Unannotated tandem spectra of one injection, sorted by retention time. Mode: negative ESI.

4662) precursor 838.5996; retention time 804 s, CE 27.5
n m/z Relative
1 659.6616 11
2 533.4203 11
3 512.8138 12
4 336.8146 12
5 331.2641 100
6 287.2740 13
7 91.9747 48
8 75.9105 9
9 59.0524 9
10 58.9750 8

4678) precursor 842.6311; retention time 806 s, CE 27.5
n m/z Relative
1 764.3031 20
2 333.2798 48
3 305.2465 100
4 176.0328 16
5 156.1275 19
6 91.9751 37
7 88.8629 20

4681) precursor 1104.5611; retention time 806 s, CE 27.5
n m/z Relative
1 640.3154 9
2 469.7482 8
3 371.8422 8
4 350.6564 8
5 226.9167 8
6 217.0185 8
7 180.9742 11
8 112.9871 100
9 91.9776 36
10 91.9714 17

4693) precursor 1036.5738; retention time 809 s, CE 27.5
n m/z Relative
1 1027.4257 13
2 945.1193 13
3 930.8921 12
4 909.4474 15
5 895.8481 15
6 842.8013 12
7 180.9747 12
8 112.9870 100
9 91.9776 20
10 81.8763 10

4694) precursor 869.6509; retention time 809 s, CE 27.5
n m/z Relative
1 613.6125 17
2 360.3014 29
3 359.2981 36
4 97.0072 14
5 91.9781 41
6 91.9721 27
7 82.9001 15
8 61.9882 100

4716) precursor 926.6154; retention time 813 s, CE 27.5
n m/z Relative
1 924.3535 8
2 791.3529 7
3 697.1888 7
4 557.8919 7
5 424.8562 9
6 112.9872 100
7 104.0037 7
8 91.9745 37
9 83.8670 6
10 77.9934 6

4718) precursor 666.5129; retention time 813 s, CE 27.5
n m/z Relative
1 528.6398 8
2 487.0136 9
3 377.2098 15
4 288.2925 36
5 241.2174 100
6 215.1068 11
7 152.9975 43
8 131.8645 9
9 91.9774 29
10 88.0432 7
11 78.9594 26
12 58.0057 7

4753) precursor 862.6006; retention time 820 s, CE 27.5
n m/z Relative
1 520.3430 24
2 327.2332 100
3 320.1465 22
4 303.2325 64
5 283.2436 71
6 224.8371 18
7 204.2422 20
8 150.0217 17
9 103.9867 17
10 91.9789 38
11 91.9726 70
12 91.8836 17
13 78.0072 17

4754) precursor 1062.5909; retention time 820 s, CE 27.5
n m/z Relative
1 981.1703 9
2 735.6365 9
3 658.3422 10
4 623.8024 9
5 510.5001 8
6 479.7010 11
7 233.9079 8
8 180.9737 14
9 128.0481 9
10 112.9871 100
11 97.0529 8
12 91.9783 18
13 91.9724 20

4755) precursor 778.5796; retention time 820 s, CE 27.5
n m/z Relative
1 466.3314 32
2 329.2488 100
3 285.2583 28
4 170.0830 10
5 112.9768 8
6 91.9735 31
7 78.9841 8

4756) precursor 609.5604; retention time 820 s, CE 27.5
n m/z Relative
1 522.7650 41
2 230.3240 28
3 188.2894 36
4 188.2720 28
5 91.9761 100
6 75.4013 29
7 66.2032 25
8 60.4933 21
9 52.9601 28
10 51.4810 22

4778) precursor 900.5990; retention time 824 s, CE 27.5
n m/z Relative
1 521.3101 18
2 434.4959 15
3 312.9722 17
4 308.0473 17
5 112.9871 100
6 91.9766 78
7 67.0630 15

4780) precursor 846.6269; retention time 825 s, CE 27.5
n m/z Relative
1 786.6410 30
2 409.9159 12
3 329.2498 35
4 297.2789 19
5 295.2654 12
6 281.2488 100
7 228.8430 11
8 204.2383 12
9 91.9787 21
10 91.9725 26

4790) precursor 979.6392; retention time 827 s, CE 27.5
n m/z Relative
1 779.6411 7
2 112.9871 100
3 91.9796 13
4 91.9733 26

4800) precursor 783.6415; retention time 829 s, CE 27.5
n m/z Relative
1 783.6409 100
2 576.5043 11
3 338.3405 13
4 168.0442 98
5 91.9748 45
6 78.9593 44

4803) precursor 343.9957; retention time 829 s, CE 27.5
n m/z Relative
1 300.0070 100
2 256.0164 45
3 214.1796 37
4 91.9738 59
5 80.0063 29

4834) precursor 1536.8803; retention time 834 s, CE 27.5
n m/z Relative
1 1468.8867 100
2 1161.7955 27
3 1132.3156 7
4 1128.3876 9
5 347.9822 7
6 328.0671 33
7 306.0834 49
8 296.3385 7
9 280.3047 8
10 236.9642 7
11 184.0217 7
12 158.0473 12
13 119.0363 8
14 113.0265 7

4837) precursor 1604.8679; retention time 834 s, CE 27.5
n m/z Relative
1 1468.8840 100
2 1216.6611 21
3 527.1182 16
4 328.0657 34
5 306.0835 36
6 243.9808 11
7 158.0467 12
8 111.5810 9

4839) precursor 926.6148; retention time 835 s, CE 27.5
n m/z Relative
1 790.7693 14
2 773.5855 11
3 513.5418 11
4 347.9265 12
5 269.7290 11
6 182.9447 12
7 112.9871 100
8 97.1167 9
9 91.9737 52
10 87.9157 11
11 87.9038 10

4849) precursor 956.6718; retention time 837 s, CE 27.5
n m/z Relative
1 902.1981 25
2 814.4179 20
3 406.8333 22
4 158.9372 23
5 112.9871 65
6 101.8606 18
7 91.9759 100

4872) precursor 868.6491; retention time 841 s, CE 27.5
n m/z Relative
1 808.6312 12
2 675.1616 9
3 623.7849 8
4 563.1011 8
5 331.2643 100
6 267.0552 8
7 215.2108 9
8 112.8698 7
9 98.9806 7
10 91.9786 14
11 91.9734 22

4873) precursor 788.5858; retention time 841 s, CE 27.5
n m/z Relative
1 429.4962 7
2 374.0123 7
3 281.2487 100
4 130.9373 6
5 105.9762 6
6 91.9730 19
7 63.9936 6
8 63.9121 5

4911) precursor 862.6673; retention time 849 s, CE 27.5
n m/z Relative
1 354.9426 46
2 223.2662 39
3 215.1033 45
4 101.0256 40
5 91.9780 100

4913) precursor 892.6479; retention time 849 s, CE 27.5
n m/z Relative
1 832.6336 36
2 811.7345 27
3 810.1019 33
4 350.3015 27
5 333.9654 27
6 327.2345 66
7 303.2330 64
8 202.2448 26
9 191.0559 26
10 95.8893 24
11 91.9772 100

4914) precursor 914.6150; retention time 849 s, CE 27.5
n m/z Relative
1 895.2610 14
2 670.1816 15
3 628.7811 14
4 407.0253 13
5 331.2616 20
6 112.9873 100
7 91.9748 59

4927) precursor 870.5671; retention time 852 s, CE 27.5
n m/z Relative
1 810.6589 19
2 802.5847 17
3 701.4478 14
4 689.8031 17
5 648.5262 13
6 536.9045 12
7 492.3467 42
8 474.3333 17
9 446.0351 12
10 327.2336 100
11 283.2429 51
12 215.8830 12
13 168.0445 16
14 161.8199 11
15 91.9760 63
16 78.9594 11

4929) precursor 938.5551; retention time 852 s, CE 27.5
n m/z Relative
1 802.5714 49
2 492.3421 25
3 327.2336 100
4 283.2427 54
5 184.8982 20
6 112.9873 32
7 102.9219 18
8 95.9017 19
9 91.9784 62
10 91.9720 33

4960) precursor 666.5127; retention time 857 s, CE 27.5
n m/z Relative
1 619.3450 9
2 377.2093 21
3 288.2927 43
4 241.2181 100
5 152.9967 50
6 147.9389 7
7 117.9431 7
8 96.9708 8
9 91.9762 29
10 87.0147 7
11 78.9594 27
12 70.8868 6

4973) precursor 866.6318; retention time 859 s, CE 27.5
n m/z Relative
1 838.9166 11
2 823.5047 10
3 822.0170 11
4 759.0831 13
5 652.0174 10
6 524.6740 10
7 520.3795 21
8 502.9252 10
9 422.4909 10
10 303.2332 100
11 259.2412 12
12 244.7820 12
13 91.9739 10

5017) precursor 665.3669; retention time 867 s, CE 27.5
n m/z Relative
1 621.3752 100
2 619.3572 86
3 529.4632 23
4 91.9743 26
5 87.9901 8

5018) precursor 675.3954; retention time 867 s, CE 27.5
n m/z Relative
1 675.4001 15
2 631.4010 54
3 587.4105 44
4 585.3983 53
5 529.4627 100
6 489.1192 13
7 432.3247 13
8 261.1859 35
9 181.2034 11
10 91.9771 45

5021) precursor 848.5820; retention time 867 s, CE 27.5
n m/z Relative
1 810.0196 7
2 466.3289 9
3 448.3222 7
4 405.3233 7
5 331.2643 100
6 282.2532 7
7 281.2466 9
8 253.1646 7
9 154.8826 6
10 113.9438 6
11 91.9777 19

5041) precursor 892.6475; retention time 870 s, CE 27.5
n m/z Relative
1 327.2318 67
2 283.2425 62
3 100.1109 41
4 91.9790 77
5 91.9732 100

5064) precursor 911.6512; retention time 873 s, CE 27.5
n m/z Relative
1 818.5049 9
2 783.6398 19
3 693.0306 8
4 370.0748 7
5 342.6735 7
6 337.6528 7
7 236.8365 8
8 112.9870 100
9 93.1258 6
10 91.9784 11
11 91.9725 17

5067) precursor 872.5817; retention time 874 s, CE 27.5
n m/z Relative
1 615.3513 18
2 518.3637 20
3 504.7309 15
4 494.3606 39
5 327.2339 100
6 303.2322 94
7 283.2437 72
8 91.9749 68

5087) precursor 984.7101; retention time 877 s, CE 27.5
n m/z Relative
1 749.3796 15
2 303.2323 100
3 283.2639 53
4 276.7047 14
5 259.2414 18
6 242.2013 12
7 148.1284 11
8 91.9732 50

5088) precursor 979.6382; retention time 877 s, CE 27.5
n m/z Relative
1 783.6366 23
2 750.0339 13
3 112.9871 100
4 97.0082 10
5 91.9786 19
6 91.9726 28

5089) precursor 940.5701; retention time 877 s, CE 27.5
n m/z Relative
1 804.5928 36
2 327.2335 100
3 303.2332 37
4 283.2434 33
5 168.9884 15
6 148.8965 17
7 112.9874 17
8 101.9620 14
9 91.9774 56

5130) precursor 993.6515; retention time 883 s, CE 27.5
n m/z Relative
1 797.6534 21
2 168.0437 4
3 112.9871 100
4 91.9768 7

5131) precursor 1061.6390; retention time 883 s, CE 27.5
n m/z Relative
1 797.6562 5
2 180.9739 8
3 112.9871 100
4 91.9738 8

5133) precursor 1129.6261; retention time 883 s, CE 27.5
n m/z Relative
1 248.9615 13
2 180.9744 14
3 112.9870 100
4 91.9766 18

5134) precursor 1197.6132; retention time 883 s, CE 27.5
n m/z Relative
1 1072.5320 6
2 768.3140 6
3 525.7668 5
4 248.9619 22
5 218.9389 6
6 205.9517 5
7 180.9747 17
8 113.9087 6
9 112.9871 100
10 108.8970 5
11 104.9183 5
12 91.9774 12
13 91.9719 9

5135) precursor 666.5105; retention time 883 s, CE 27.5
n m/z Relative
1 377.2100 20
2 320.7966 8
3 288.2936 40
4 241.2176 100
5 152.9967 47
6 117.9309 8
7 91.9774 40
8 78.9593 10

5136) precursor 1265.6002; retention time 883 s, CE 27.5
n m/z Relative
1 248.9608 39
2 214.9437 10
3 206.1436 9
4 180.9734 23
5 149.9492 10
6 139.8330 10
7 112.9871 100
8 91.9732 49

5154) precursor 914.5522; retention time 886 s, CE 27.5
n m/z Relative
1 535.0470 23
2 523.1719 21
3 363.3264 24
4 303.2335 98
5 281.2991 26
6 91.9749 100

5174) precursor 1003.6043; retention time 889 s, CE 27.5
n m/z Relative
1 613.3414 27
2 550.4916 16
3 514.9252 17
4 267.9688 23
5 195.1330 16
6 146.9397 100
7 119.0107 15
8 102.9501 34
9 96.9980 14
10 91.9781 42
11 91.9722 26
12 78.9594 34

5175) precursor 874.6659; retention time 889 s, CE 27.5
n m/z Relative
1 797.6559 14
2 479.1758 7
3 168.0444 12
4 93.0016 6
5 91.9736 24
6 64.9621 6
7 61.9883 100

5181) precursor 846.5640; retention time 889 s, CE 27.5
n m/z Relative
1 685.8616 8
2 583.2365 8
3 560.7369 7
4 542.7388 8
5 492.4201 7
6 492.3443 14
7 490.2287 7
8 428.4534 8
9 303.2332 100
10 281.2487 12
11 259.2449 8
12 105.9681 7
13 91.9758 40
14 74.1069 6

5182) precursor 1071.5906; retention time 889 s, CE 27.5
n m/z Relative
1 339.2542 63
2 190.9292 48
3 188.1933 50
4 91.9745 100

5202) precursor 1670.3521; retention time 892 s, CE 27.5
n m/z Relative
1 798.6575 84
2 797.6543 100
3 168.0443 15

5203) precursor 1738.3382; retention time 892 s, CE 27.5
n m/z Relative
1 1721.3130 8
2 928.0447 6
3 798.6586 60
4 797.6533 100
5 563.6989 6
6 243.1510 5
7 168.0441 9
8 157.8979 4

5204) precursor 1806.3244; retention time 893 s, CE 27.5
n m/z Relative
1 904.0388 10
2 876.2830 11
3 798.6601 39
4 797.6556 100
5 713.6624 11
6 573.5743 9
7 558.9441 10
8 343.2025 9
9 168.0442 7
10 128.4293 5
11 127.2137 5

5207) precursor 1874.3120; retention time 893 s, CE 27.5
n m/z Relative
1 798.6658 50
2 797.6556 100
3 597.6793 23
4 586.3978 22
5 553.3688 22
6 549.3186 22
7 519.4092 22
8 495.4134 24
9 473.1237 28
10 214.8255 18
11 201.2016 17
12 189.8938 18
13 180.9738 22
14 166.0946 17

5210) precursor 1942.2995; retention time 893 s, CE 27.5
n m/z Relative
1 1173.8699 52
2 1149.9474 54
3 994.8840 56
4 929.6498 45
5 797.6562 100
6 506.6154 44
7 367.8282 41
8 356.6194 42
9 325.0154 34
10 248.9604 85
11 180.9738 75
12 159.3622 31
13 155.8507 29

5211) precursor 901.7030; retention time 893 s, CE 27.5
n m/z Relative
1 797.6466 100
2 534.3317 18
3 387.2171 17
4 344.8985 19
5 326.2965 19
6 191.8682 17
7 120.0715 17
8 91.9736 73
9 89.0252 96
10 74.9086 15

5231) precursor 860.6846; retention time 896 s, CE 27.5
n m/z Relative
1 800.6641 48
2 799.6682 6
3 508.3425 5
4 309.2799 100
5 283.2643 36
6 281.2482 4
7 169.0473 5
8 168.0441 20
9 78.9595 5

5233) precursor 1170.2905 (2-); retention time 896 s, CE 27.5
n m/z Relative
1 2074.4028 83
2 1979.4951 100
3 446.8571 67
4 316.1255 63
5 281.1866 63
6 221.2056 62
7 191.4149 52

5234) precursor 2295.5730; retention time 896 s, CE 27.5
n m/z Relative
1 1483.9188 43
2 1482.9155 100
3 874.6812 27
4 779.8754 25
5 649.6667 23
6 462.0894 19
7 428.1341 21
8 326.0165 21
9 306.0835 60
10 187.2539 14
11 179.5923 13

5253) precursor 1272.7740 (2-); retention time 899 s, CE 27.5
n m/z Relative
1 2050.7488 96
2 2028.8519 89
3 1917.9624 100
4 1109.4319 72
5 947.9075 70
6 921.4808 70
7 740.0770 77
8 187.3977 50

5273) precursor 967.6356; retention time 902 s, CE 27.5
n m/z Relative
1 771.6399 16
2 180.9739 4
3 112.9871 100
4 91.9757 7

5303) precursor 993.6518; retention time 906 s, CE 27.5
n m/z Relative
1 797.6542 12
2 689.5023 6
3 658.5637 7
4 501.1368 6
5 247.8277 5
6 180.9736 7
7 112.9871 100
8 91.9781 10
9 91.9722 10

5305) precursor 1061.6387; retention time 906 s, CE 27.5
n m/z Relative
1 451.0839 8
2 401.9422 7
3 382.4338 7
4 333.7044 8
5 226.7686 7
6 180.9743 11
7 112.9871 100
8 91.9787 9
9 91.9734 18

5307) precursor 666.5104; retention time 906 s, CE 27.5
n m/z Relative
1 576.8950 11
2 503.1519 9
3 449.0798 10
4 395.2222 12
5 377.2054 11
6 305.7072 9
7 288.2920 32
8 265.1440 10
9 241.2177 100
10 228.2433 9
11 152.9974 34
12 109.0876 9
13 91.9738 48
14 79.0474 8
15 78.9595 15

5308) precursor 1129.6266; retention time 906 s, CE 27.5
n m/z Relative
1 933.5467 14
2 927.9022 15
3 910.9598 13
4 743.2706 15
5 416.7292 13
6 287.2416 13
7 248.9612 17
8 211.9713 14
9 185.9951 11
10 180.9741 25
11 168.1309 11
12 112.9869 100
13 94.9102 11
14 91.9789 29
15 91.9726 45
16 89.0093 11

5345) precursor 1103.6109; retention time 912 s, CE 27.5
n m/z Relative
1 884.1563 8
2 293.1756 20
3 279.2105 8
4 248.9607 21
5 237.1102 11
6 236.1061 72
7 233.0146 9
8 222.1595 9
9 221.1550 50
10 220.1474 11
11 206.9077 8
12 180.9741 17
13 112.9872 100
14 110.8980 9
15 91.9778 20
16 82.0301 6

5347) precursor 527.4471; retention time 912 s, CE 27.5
n m/z Relative
1 527.4468 100
2 348.1430 1
3 252.8020 1
4 242.7226 1
5 178.8096 1
6 91.9787 1
7 91.9729 2
8 61.9181 1

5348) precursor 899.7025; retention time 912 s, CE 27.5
n m/z Relative
1 771.6365 14
2 112.9872 100
3 91.9763 8
4 89.0251 39

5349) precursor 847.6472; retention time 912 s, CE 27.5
n m/z Relative
1 641.2441 26
2 485.1320 27
3 414.0225 26
4 377.1995 23
5 359.9301 24
6 353.0913 25
7 262.8797 27
8 252.7155 29
9 126.0138 22
10 92.9895 24
11 91.9764 100
12 91.9714 22

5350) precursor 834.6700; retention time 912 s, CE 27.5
n m/z Relative
1 774.6462 19
2 508.3399 4
3 283.2642 100
4 255.2320 5
5 168.0443 9
6 91.9761 9

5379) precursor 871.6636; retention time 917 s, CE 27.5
n m/z Relative
1 91.9785 5
2 91.9730 5
3 61.9882 100

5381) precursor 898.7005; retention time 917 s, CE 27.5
n m/z Relative
1 719.3664 7
2 562.5544 6
3 387.2037 5
4 376.9052 6
5 363.7166 7
6 351.6742 6
7 186.7861 6
8 91.9790 12
9 91.9727 18
10 89.0251 100
11 65.0900 6

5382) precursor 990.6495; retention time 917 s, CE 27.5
n m/z Relative
1 950.7645 21
2 842.5337 21
3 536.8544 24
4 515.4150 18
5 316.1143 21
6 291.0623 19
7 288.3042 22
8 131.8963 17
9 112.9871 100
10 91.9763 100
11 77.9410 16

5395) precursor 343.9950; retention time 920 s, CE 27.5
n m/z Relative
1 310.8152 37
2 300.0055 100
3 261.9672 29
4 103.9217 35
5 91.9786 65
6 91.9728 54

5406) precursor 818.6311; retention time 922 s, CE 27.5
n m/z Relative
1 651.4607 27
2 544.0220 31
3 456.6577 25
4 281.2488 28
5 118.8522 23
6 91.9767 100

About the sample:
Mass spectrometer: Thermo Q Exactive Orbitrap
Run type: pooled QC
Sample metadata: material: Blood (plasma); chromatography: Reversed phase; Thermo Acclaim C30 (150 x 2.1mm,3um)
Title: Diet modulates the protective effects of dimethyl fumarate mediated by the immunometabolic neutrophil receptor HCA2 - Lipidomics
